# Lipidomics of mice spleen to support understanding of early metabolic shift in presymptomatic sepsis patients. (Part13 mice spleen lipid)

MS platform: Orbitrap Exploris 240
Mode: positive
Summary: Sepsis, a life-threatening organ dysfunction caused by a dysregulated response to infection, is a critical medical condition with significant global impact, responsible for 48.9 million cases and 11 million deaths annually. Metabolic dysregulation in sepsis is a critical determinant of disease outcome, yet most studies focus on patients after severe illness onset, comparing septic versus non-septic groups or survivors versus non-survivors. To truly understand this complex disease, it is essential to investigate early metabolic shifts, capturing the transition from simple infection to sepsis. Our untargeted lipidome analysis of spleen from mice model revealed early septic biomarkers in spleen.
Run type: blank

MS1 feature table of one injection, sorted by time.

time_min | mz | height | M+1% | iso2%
14.94 | 390.401 | 1.0e5 | - | -
14.94 | 798.262 | 1.0e5 | - | -
14.94 | 1040.631 | 9.5e4 | - | -
14.94 | 666.001 | 8.9e4 | - | -
14.94 | 600.556 | 8.8e4 | - | -
14.94 | 497.424 | 8.3e4 | - | -
14.94 | 673.494 | 7.9e4 | - | -
14.94 | 220.039 | 7.2e4 | - | -
14.94 | 848.292 | 7.2e4 | - | -
14.94 | 305.303 | 7.2e4 | - | -
14.94 | 653.407 | 7.1e4 | - | -
14.94 | 469.393 | 7.0e4 | - | -
14.94 | 639.661 | 6.9e4 | - | -
14.94 | 436.400 | 6.5e4 | - | -
14.94 | 277.910 | 6.5e4 | - | -
14.95 | 1420.165 | 2.0e5 | 97 | 53
14.95 | 748.544 | 1.7e5 | 40 | -
14.95 | 572.437 | 1.7e5 | - | -
14.95 | 720.874 | 1.3e5 | - | -
14.95 | 745.547 | 1.3e5 | - | -
14.95 | 767.563 | 1.3e5 | - | -
14.95 | 817.608 | 1.2e5 | - | -
14.95 | 765.226 | 1.2e5 | - | -
14.95 | 762.562 | 1.2e5 | - | -
14.95 | 926.685 | 1.2e5 | - | -
14.95 | 661.496 | 1.0e5 | - | -
14.95 | 805.493 | 9.9e4 | - | -
14.95 | 695.522 | 9.6e4 | - | -
14.95 | 717.523 | 9.5e4 | - | -
14.95 | 736.500 | 9.4e4 | - | -
14.95 | 769.562 | 9.2e4 | - | -
14.95 | 909.555 | 8.4e4 | - | -
14.95 | 321.264 | 8.3e4 | - | -
14.95 | 686.505 | 8.3e4 | - | -
14.95 | 554.427 | 7.3e4 | - | -
14.95 | 251.047 | 7.2e4 | - | -
14.95 | 510.400 | 7.2e4 | - | -
14.95 | 636.980 | 7.1e4 | - | -
14.95 | 726.530 | 7.0e4 | - | -
14.95 | 499.816 | 6.9e4 | - | -
14.95 | 584.438 | 6.5e4 | - | -
14.95 | 551.345 | 6.0e4 | - | -
14.96 | 203.086 | 2.3e5 | - | -
14.96 | 549.416 | 1.5e5 | - | -
14.96 | 714.527 | 1.3e5 | - | -
14.96 | 672.491 | 8.8e4 | - | -
14.96 | 654.332 | 7.9e4 | - | -
14.96 | 612.374 | 7.7e4 | - | -
14.96 | 615.455 | 7.2e4 | - | -
14.96 | 436.261 | 7.1e4 | - | -
14.96 | 371.227 | 6.4e4 | - | -
14.98 | 564.359 | 1.1e5 | - | -
14.98 | 578.438 | 7.1e4 | - | -
14.98 | 895.332 | 6.7e4 | - | -
14.98 | 659.481 | 6.4e4 | - | -
14.98 | 604.456 | 6.2e4 | - | -
14.98 | 294.867 | 4.7e4 | - | -
14.99 | 761.467 | 9.1e4 | - | -
14.99 | 856.305 | 8.0e4 | - | -
14.99 | 565.855 | 7.2e4 | - | -
14.99 | 585.444 | 6.1e4 | - | -
15.00 | 602.448 | 1.1e5 | - | -
15.00 | 772.566 | 9.7e4 | - | -
15.00 | 674.504 | 7.5e4 | - | -
15.00 | 1024.621 | 7.4e4 | - | -
15.00 | 535.335 | 7.0e4 | - | -
15.01 | 914.677 | 7.8e4 | - | -
15.01 | 477.302 | 6.1e4 | - | -
15.02 | 817.943 | 8.9e4 | - | -
15.02 | 876.532 | 7.5e4 | - | -
15.02 | 595.372 | 7.0e4 | - | -
15.02 | 909.794 | 6.8e4 | - | -
15.02 | 584.358 | 5.5e4 | - | -
15.02 | 1020.699 | 4.8e4 | - | -
15.03 | 875.651 | 1.0e5 | - | -
15.03 | 469.296 | 7.3e4 | - | -
15.03 | 772.590 | 6.3e4 | - | -
15.03 | 369.429 | 6.2e4 | - | -
15.03 | 746.561 | 6.2e4 | - | -
15.03 | 1062.779 | 5.4e4 | - | -
15.03 | 346.880 | 4.6e4 | - | -
15.04 | 755.552 | 1.1e5 | - | -
15.04 | 812.698 | 8.9e4 | - | -
15.04 | 329.005 | 6.6e4 | - | -
15.04 | 335.125 | 5.8e4 | - | -
15.04 | 601.472 | 5.5e4 | - | -
15.04 | 652.412 | 5.3e4 | - | -
15.04 | 659.514 | 5.2e4 | - | -
15.05 | 682.179 | 1.3e5 | - | -
15.05 | 847.620 | 7.6e4 | - | -
15.05 | 772.777 | 7.0e4 | - | -
15.05 | 996.604 | 6.5e4 | - | -
15.05 | 833.605 | 6.2e4 | - | -
15.05 | 242.925 | 4.9e4 | - | -
15.06 | 278.893 | 1.7e5 | - | -
15.06 | 864.526 | 1.0e5 | - | -
15.06 | 803.590 | 1.0e5 | - | -
15.06 | 985.231 | 6.7e4 | 108 | -
15.06 | 760.229 | 6.3e4 | - | -
15.06 | 402.358 | 5.5e4 | - | -
15.06 | 220.039 | 4.9e4 | - | -
15.07 | 743.544 | 1.1e5 | - | -
15.07 | 652.661 | 8.4e4 | - | -
15.07 | 377.326 | 7.8e4 | - | -
15.07 | 513.322 | 7.7e4 | - | -
15.07 | 1071.793 | 6.9e4 | 78 | -
15.07 | 1339.410 | 6.7e4 | - | -
15.07 | 695.521 | 6.0e4 | - | -
15.07 | 757.556 | 5.9e4 | - | -
15.07 | 357.147 | 5.5e4 | - | -
15.07 | 496.384 | 4.9e4 | - | -
15.09 | 855.971 | 6.0e4 | - | -
15.09 | 698.258 | 5.0e4 | - | -
15.10 | 920.312 | 1.3e5 | - | -
15.10 | 578.437 | 4.9e4 | - | -
15.11 | 921.312 | 1.4e5 | 85 | -
15.11 | 643.151 | 8.5e4 | - | -
15.11 | 696.686 | 8.0e4 | 68 | -
15.11 | 1101.317 | 7.0e4 | - | -
15.11 | 770.062 | 6.4e4 | - | -
15.11 | 226.891 | 4.8e4 | - | -
15.12 | 984.727 | 9.4e4 | - | -
15.12 | 447.346 | 7.9e4 | - | -
15.12 | 796.702 | 6.7e4 | - | -
15.12 | 333.300 | 6.3e4 | - | -
15.12 | 535.837 | 4.9e4 | - | -
15.12 | 436.262 | 4.8e4 | - | -
15.13 | 911.663 | 6.8e4 | - | -
15.13 | 604.456 | 6.4e4 | - | -
15.13 | 1013.749 | 6.2e4 | - | -
15.13 | 491.811 | 6.2e4 | - | -
15.13 | 585.108 | 5.0e4 | - | -
15.14 | 785.578 | 7.3e4 | - | -
15.14 | 659.481 | 6.9e4 | - | -
15.14 | 733.546 | 5.8e4 | - | -
15.14 | 738.044 | 5.4e4 | - | -
15.14 | 464.431 | 5.3e4 | - | -
15.14 | 480.426 | 5.0e4 | - | -
15.14 | 821.503 | 4.8e4 | - | -
15.14 | 891.648 | 4.8e4 | - | -
15.15 | 701.527 | 1.1e5 | - | -
15.15 | 777.572 | 9.0e4 | - | -
15.15 | 652.708 | 7.2e4 | - | -
15.15 | 256.300 | 6.6e4 | - | -
15.15 | 287.200 | 5.8e4 | - | -
15.15 | 952.705 | 5.5e4 | - | -
15.15 | 551.345 | 5.1e4 | - | -
15.15 | 388.410 | 4.7e4 | - | -
15.16 | 817.276 | 1.2e5 | - | -
15.16 | 687.507 | 8.0e4 | - | -
15.16 | 790.685 | 7.7e4 | - | -
15.16 | 607.960 | 6.4e4 | - | -
15.16 | 663.166 | 6.3e4 | - | -
15.16 | 894.662 | 6.1e4 | 137 | -
15.16 | 740.880 | 6.1e4 | - | -
15.17 | 1095.325 | 2.1e5 | - | -
15.17 | 791.587 | 1.0e5 | - | -
15.17 | 690.500 | 8.7e4 | - | -
15.17 | 869.642 | 8.6e4 | - | -
15.17 | 1083.314 | 7.6e4 | - | -
15.17 | 226.159 | 7.0e4 | - | -
15.17 | 856.637 | 6.8e4 | - | -
15.17 | 568.348 | 5.6e4 | - | -
15.17 | 853.624 | 5.5e4 | - | -
15.17 | 529.332 | 5.3e4 | - | -
15.18 | 772.566 | 9.3e4 | - | -
15.18 | 529.414 | 5.7e4 | - | -
15.18 | 855.971 | 5.3e4 | - | -
15.20 | 847.616 | 9.6e4 | 82 | -
15.20 | 732.446 | 6.7e4 | - | -
15.20 | 775.565 | 6.5e4 | - | -
15.21 | 965.716 | 6.1e4 | - | -
15.21 | 820.600 | 6.1e4 | - | -
15.21 | 973.775 | 6.1e4 | - | -
15.21 | 760.552 | 6.0e4 | - | -
15.22 | 941.778 | 1.1e5 | 68 | -
15.22 | 992.885 | 9.3e4 | 54 | -
15.22 | 817.944 | 8.2e4 | - | -
15.22 | 821.601 | 7.4e4 | - | -
15.22 | 701.861 | 5.9e4 | - | -
15.22 | 801.587 | 5.8e4 | - | -
15.22 | 830.608 | 4.9e4 | - | -
15.23 | 936.822 | 1.4e5 | 66 | -
15.23 | 631.393 | 8.2e4 | - | -
15.23 | 953.581 | 6.0e4 | - | -
15.23 | 815.595 | 5.2e4 | - | -
15.24 | 832.606 | 7.0e4 | - | -
15.24 | 578.437 | 6.2e4 | - | -
15.25 | 425.365 | 6.2e4 | - | -
15.25 | 743.214 | 5.6e4 | - | -
15.25 | 913.747 | 5.5e4 | - | -
15.25 | 726.531 | 5.5e4 | - | -
15.25 | 1072.294 | 5.0e4 | - | -
15.26 | 251.047 | 6.8e4 | - | -
15.26 | 734.527 | 6.3e4 | 71 | -
15.26 | 631.895 | 6.1e4 | - | -
15.26 | 700.519 | 5.7e4 | - | -
15.26 | 864.636 | 5.4e4 | - | -
15.26 | 430.389 | 5.4e4 | - | -
15.26 | 909.555 | 5.2e4 | - | -
15.27 | 908.793 | 6.7e4 | - | -
15.27 | 571.429 | 6.6e4 | - | -
15.27 | 687.507 | 6.6e4 | - | -
15.27 | 1043.273 | 6.5e4 | - | -
15.27 | 758.222 | 5.9e4 | - | -
15.27 | 643.820 | 5.3e4 | - | -
15.27 | 291.253 | 5.1e4 | - | -
15.27 | 240.096 | 5.0e4 | - | -
15.27 | 675.419 | 4.7e4 | - | -
15.28 | 786.576 | 6.2e4 | - | -
15.28 | 604.455 | 6.0e4 | - | -
15.28 | 666.683 | 5.7e4 | - | -
15.28 | 956.706 | 5.2e4 | - | -
15.28 | 836.622 | 5.1e4 | - | -
15.28 | 1041.634 | 5.1e4 | - | -
15.29 | 830.419 | 2.0e5 | 46 | -
15.29 | 972.773 | 1.1e5 | - | -
15.29 | 1028.835 | 4.9e4 | - | -
15.31 | 977.725 | 9.2e4 | - | -
15.31 | 767.563 | 4.8e4 | - | -
15.32 | 609.882 | 6.8e4 | - | -
15.32 | 710.702 | 6.2e4 | - | -
15.33 | 733.576 | 7.8e4 | 47 | -
15.33 | 754.693 | 7.0e4 | 61 | -
15.33 | 898.668 | 5.9e4 | - | -
15.34 | 768.708 | 1.7e5 | 39 | -
15.34 | 717.600 | 1.5e5 | 51 | -
15.34 | 740.713 | 8.1e4 | - | -
15.35 | 955.707 | 7.1e4 | - | -
15.35 | 300.202 | 5.7e4 | - | -
15.35 | 837.619 | 5.0e4 | - | -
15.37 | 996.330 | 1.3e5 | - | -
15.37 | 953.581 | 5.3e4 | - | -
15.38 | 995.331 | 1.3e5 | - | -
15.38 | 741.546 | 5.1e4 | - | -
15.39 | 994.331 | 1.2e5 | - | -
15.39 | 806.594 | 5.5e4 | - | -
15.42 | 997.331 | 8.3e4 | - | -
15.42 | 914.347 | 6.4e4 | - | -
15.42 | 840.624 | 5.1e4 | - | -
15.42 | 746.045 | 5.0e4 | - | -
15.42 | 623.803 | 4.9e4 | - | -
15.43 | 749.549 | 7.6e4 | - | -
15.43 | 1157.332 | 7.3e4 | - | -
15.43 | 1156.333 | 6.2e4 | - | -
15.43 | 799.590 | 6.2e4 | - | -
15.43 | 792.572 | 5.8e4 | - | -
15.43 | 743.546 | 5.7e4 | - | -
15.43 | 914.677 | 5.1e4 | - | -
15.43 | 639.398 | 5.0e4 | - | -
15.44 | 818.594 | 7.0e4 | - | -
15.44 | 681.846 | 6.2e4 | - | -
15.44 | 617.548 | 6.1e4 | - | -
15.44 | 835.617 | 5.5e4 | - | -
15.44 | 541.451 | 4.9e4 | - | -
15.44 | 593.442 | 4.7e4 | - | -
15.45 | 777.576 | 7.0e4 | - | -
15.45 | 587.868 | 6.7e4 | - | -
15.45 | 653.408 | 5.8e4 | - | -
15.45 | 842.708 | 5.6e4 | 82 | -
15.45 | 760.548 | 5.1e4 | - | -
15.45 | 920.558 | 5.1e4 | - | -
15.46 | 615.454 | 6.3e4 | - | -
15.46 | 863.638 | 6.0e4 | - | -
15.46 | 991.734 | 5.3e4 | - | -
15.46 | 789.077 | 5.0e4 | - | -
15.47 | 1014.752 | 4.8e4 | - | -
15.49 | 680.693 | 8.7e4 | - | -
15.49 | 702.673 | 5.3e4 | - | -
15.49 | 604.456 | 5.0e4 | 114 | -
15.49 | 956.709 | 4.7e4 | - | -
15.50 | 724.718 | 1.1e5 | 55 | -
15.50 | 579.362 | 4.9e4 | - | -
15.51 | 801.587 | 8.3e4 | - | -
15.51 | 746.699 | 6.3e4 | - | -
15.51 | 726.533 | 5.9e4 | - | -
15.51 | 1072.294 | 4.8e4 | - | -
15.53 | 726.661 | 6.2e4 | - | -
15.53 | 691.506 | 5.7e4 | - | -
15.53 | 820.601 | 5.0e4 | - | -
15.55 | 762.560 | 7.7e4 | - | -
15.55 | 856.637 | 7.5e4 | - | -
15.55 | 895.000 | 5.5e4 | - | -
15.55 | 997.608 | 4.8e4 | - | -
15.56 | 659.481 | 5.9e4 | - | -
15.56 | 436.261 | 4.7e4 | - | -
15.57 | 877.651 | 6.5e4 | - | -
15.57 | 767.563 | 6.5e4 | - | -
15.58 | 760.056 | 6.6e4 | - | -
15.60 | 912.665 | 4.8e4 | - | -
15.61 | 934.880 | 1.9e5 | 65 | 27
15.62 | 856.723 | 7.0e4 | 58 | -
15.64 | 1068.349 | 1.0e5 | - | -
15.64 | 757.556 | 7.6e4 | - | -
15.64 | 796.582 | 5.2e4 | - | -
15.65 | 1069.350 | 1.4e5 | 78 | 56
15.65 | 817.276 | 7.2e4 | - | -
15.65 | 775.566 | 7.2e4 | - | -
15.65 | 840.625 | 6.1e4 | - | -
15.65 | 593.442 | 5.7e4 | - | -
15.65 | 492.884 | 5.2e4 | - | -
15.65 | 287.200 | 5.2e4 | - | -
15.66 | 1243.360 | 2.0e5 | - | -
15.66 | 772.568 | 7.4e4 | - | -
15.66 | 894.662 | 6.3e4 | - | -
15.66 | 672.526 | 5.7e4 | - | -
15.66 | 703.507 | 5.6e4 | - | -
15.66 | 981.597 | 4.9e4 | - | -
15.66 | 821.602 | 4.9e4 | - | -
15.67 | 1231.350 | 6.9e4 | - | -
15.67 | 912.786 | 5.3e4 | - | -
15.67 | 499.816 | 5.0e4 | - | -
15.67 | 595.371 | 4.9e4 | - | -
15.68 | 792.576 | 7.0e4 | - | -
15.68 | 1101.314 | 5.9e4 | - | -
15.69 | 858.451 | 8.8e4 | - | -
15.69 | 694.708 | 5.8e4 | 56 | -
15.69 | 878.649 | 5.1e4 | - | -
15.69 | 784.573 | 5.0e4 | - | -
15.70 | 876.640 | 6.8e4 | - | -
15.70 | 735.538 | 5.4e4 | - | -
15.70 | 760.717 | 4.7e4 | - | -
15.71 | 745.628 | 1.6e5 | 46 | -
15.71 | 794.582 | 6.1e4 | - | -
15.71 | 738.734 | 5.8e4 | - | -
15.71 | 914.677 | 5.1e4 | - | -
15.71 | 257.197 | 5.0e4 | - | -
15.72 | 796.739 | 1.6e5 | 45 | -
15.72 | 761.607 | 1.1e5 | 39 | -
15.72 | 836.957 | 8.0e4 | - | -
15.72 | 687.507 | 6.0e4 | - | -
15.72 | 739.738 | 5.8e4 | - | -
15.73 | 782.723 | 7.5e4 | 66 | -
15.73 | 953.773 | 6.6e4 | - | -
15.73 | 500.321 | 4.8e4 | - | -
15.74 | 856.638 | 6.1e4 | - | -
15.74 | 1071.792 | 5.2e4 | - | -
15.77 | 897.666 | 8.8e4 | - | -
15.78 | 766.691 | 6.0e4 | - | -
15.78 | 477.802 | 4.9e4 | - | -
15.79 | 871.740 | 1.0e5 | 46 | -
15.79 | 870.739 | 9.3e4 | - | -
15.79 | 529.414 | 5.2e4 | - | -
15.79 | 780.572 | 5.1e4 | - | -
15.80 | 875.696 | 6.0e4 | - | -
15.80 | 770.566 | 5.7e4 | - | -
15.80 | 922.843 | 4.7e4 | - | -
15.81 | 866.779 | 7.7e4 | - | -
15.81 | 894.999 | 5.5e4 | - | -
15.81 | 832.607 | 5.0e4 | - | -
15.81 | 920.930 | 4.8e4 | - | -
15.82 | 846.836 | 8.1e4 | - | -
15.82 | 803.589 | 7.7e4 | - | -
15.82 | 792.575 | 7.6e4 | - | -
15.83 | 792.706 | 8.1e4 | 64 | -
15.83 | 836.623 | 7.5e4 | - | -
15.83 | 762.560 | 5.9e4 | - | -
15.84 | 1142.368 | 1.1e5 | 97 | 92
15.84 | 760.228 | 6.5e4 | - | -
15.84 | 834.615 | 6.5e4 | - | -
15.84 | 848.627 | 6.2e4 | 72 | -
15.84 | 1043.272 | 5.6e4 | - | -
15.86 | 730.704 | 7.7e4 | - | -
15.86 | 919.927 | 5.9e4 | - | -
15.86 | 909.554 | 5.5e4 | - | -
15.86 | 1041.634 | 5.3e4 | - | -
15.86 | 801.588 | 5.2e4 | - | -
15.87 | 1317.379 | 1.6e5 | - | -
15.87 | 755.695 | 1.1e5 | - | -
15.87 | 557.348 | 9.6e4 | - | -
15.87 | 811.758 | 7.2e4 | - | -
15.87 | 604.790 | 6.7e4 | - | -
15.87 | 665.461 | 5.4e4 | - | -
15.87 | 601.472 | 4.6e4 | - | -
15.88 | 673.494 | 7.1e4 | - | -
15.88 | 869.648 | 6.7e4 | - | -
15.88 | 529.332 | 6.3e4 | - | -
15.88 | 521.829 | 6.2e4 | - | -
15.88 | 535.837 | 5.1e4 | - | -
15.88 | 485.388 | 4.6e4 | - | -
15.89 | 752.749 | 1.3e5 | - | -
15.89 | 759.647 | 1.0e5 | 59 | -
15.89 | 721.206 | 8.9e4 | - | -
15.89 | 280.890 | 7.4e4 | - | -
15.89 | 733.546 | 7.4e4 | - | -
15.89 | 818.723 | 7.2e4 | - | -
15.89 | 242.925 | 6.2e4 | - | -
15.89 | 402.358 | 5.1e4 | - | -
15.89 | 220.039 | 4.9e4 | - | -
15.89 | 226.180 | 4.7e4 | - | -
15.90 | 774.732 | 1.3e5 | - | -
15.90 | 708.723 | 1.1e5 | 54 | -
15.90 | 911.665 | 1.0e5 | - | -
15.90 | 784.575 | 7.9e4 | - | -
15.90 | 817.943 | 7.6e4 | - | -
15.90 | 762.891 | 7.0e4 | - | -
15.90 | 1013.750 | 6.8e4 | - | -
15.90 | 310.009 | 6.4e4 | - | -
15.90 | 898.669 | 5.8e4 | - | -
15.91 | 726.643 | 1.9e5 | 69 | -
